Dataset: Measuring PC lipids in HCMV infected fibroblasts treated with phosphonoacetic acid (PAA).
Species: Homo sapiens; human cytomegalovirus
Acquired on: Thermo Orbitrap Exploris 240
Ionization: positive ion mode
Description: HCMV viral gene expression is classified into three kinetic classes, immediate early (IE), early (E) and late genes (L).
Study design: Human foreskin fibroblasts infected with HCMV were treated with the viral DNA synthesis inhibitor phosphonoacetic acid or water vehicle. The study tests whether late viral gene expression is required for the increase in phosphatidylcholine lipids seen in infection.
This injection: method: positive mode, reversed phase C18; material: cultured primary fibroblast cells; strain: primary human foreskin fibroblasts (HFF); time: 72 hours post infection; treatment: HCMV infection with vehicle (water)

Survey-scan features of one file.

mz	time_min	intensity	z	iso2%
470.812	3.18	2.9e5	-	-
664.463	3.20	6.8e4	1	-
332.331	3.21	2.4e5	-	-
368.292	3.21	6.8e4	1	-
513.842	3.23	8.0e5	-	-
350.982	3.23	3.0e5	-	-
379.014	3.23	2.0e5	-	-
511.847	3.23	2.0e5	-	-
322.951	3.23	1.5e5	-	-
399.251	3.24	7.1e5	1	3
620.437	3.26	7.0e4	1	-
500.371	3.28	2.6e5	1	8
486.355	3.28	2.0e5	1	-
576.411	3.28	6.9e4	-	-
333.335	3.31	7.2e4	-	-
513.842	3.34	6.7e5	-	-
485.811	3.34	3.3e5	-	-
470.812	3.34	2.8e5	-	-
350.982	3.34	2.5e5	-	-
379.014	3.34	1.5e5	-	-
511.847	3.34	1.5e5	-	-
531.853	3.34	8.8e4	-	-
481.889	3.42	7.9e4	-	-
453.858	3.42	7.6e4	-	-
282.279	3.46	1.4e5	-	-
468.308	3.46	1.3e5	1	-
513.842	3.50	4.9e5	-	-
485.811	3.50	2.6e5	-	-
350.982	3.50	2.2e5	-	-
485.811	3.60	7.9e5	-	-
470.812	3.76	7.5e4	-	-
513.842	3.94	2.9e5	-	-
494.324	3.99	3.7e5	1	6
441.334	3.99	1.2e5	1	-
389.111	3.99	6.9e4	-	-
513.842	4.02	1.4e5	-	-
302.305	4.18	6.8e4	-	-
524.274	4.25	1.5e5	1	-
527.296	4.25	6.6e4	-	-
339.289	4.26	8.1e4	-	-
546.257	4.28	8.2e4	-	-
482.324	4.28	7.3e4	-	-
502.293	4.30	5.8e5	1	-
524.298	4.30	7.5e4	-	-
380.337	4.30	7.0e4	-	-
526.293	4.31	2.1e5	-	-
363.310	4.31	9.4e4	-	-
732.547	4.31	7.9e4	-	-
520.340	4.33	1.6e5	-	-
537.345	4.33	6.7e4	-	-
688.520	4.36	8.3e4	-	-
530.288	4.38	1.6e5	-	-
600.468	4.38	1.5e5	1	-
702.536	4.38	8.8e4	-	-
572.335	4.38	8.5e4	-	-
311.179	4.39	1.5e5	-	-
614.483	4.41	1.6e5	-	-
554.288	4.41	6.8e4	-	-
556.442	4.42	2.1e5	-	-
508.340	4.42	1.1e5	1	-
374.248	4.44	1.4e5	1	-
644.494	4.44	1.2e5	1	-
402.279	4.44	6.7e4	-	-
317.181	4.44	6.5e4	-	-
228.232	4.46	2.2e5	-	-
570.457	4.46	2.1e5	-	-
483.408	4.46	9.0e4	-	-
360.363	4.46	8.4e4	-	-
512.415	4.47	2.3e5	1	-
330.337	4.47	1.4e5	-	-
529.312	4.47	8.8e4	-	-
337.156	4.47	8.1e4	-	-
316.178	4.49	3.7e5	-	-
543.340	4.49	7.9e4	-	-
438.379	4.51	4.7e5	1	-
454.293	4.51	3.3e5	-	-
482.405	4.51	2.5e5	-	-
421.352	4.51	1.4e5	1	-
416.295	4.51	1.0e5	-	-
848.516	4.51	8.9e4	-	-
571.461	4.51	8.9e4	-	-
550.290	4.51	7.4e4	-	-
377.326	4.52	4.6e5	1	-
468.389	4.52	2.7e5	1	-
313.143	4.52	2.1e5	-	-
249.185	4.52	8.0e4	-	-
936.568	4.52	6.7e4	-	-
325.235	4.54	3.8e5	1	-
528.308	4.54	2.8e5	-	-
546.355	4.54	2.5e5	1	-
424.363	4.54	1.7e5	-	-
464.431	4.54	1.2e5	-	-
394.353	4.55	5.0e5	1	-
285.242	4.55	1.5e5	-	-
505.312	4.55	1.5e5	-	-
333.300	4.55	1.2e5	-	-
399.308	4.55	1.1e5	-	-
436.400	4.55	8.4e4	-	-
570.355	4.55	8.0e4	-	-
297.082	4.55	6.8e4	-	-
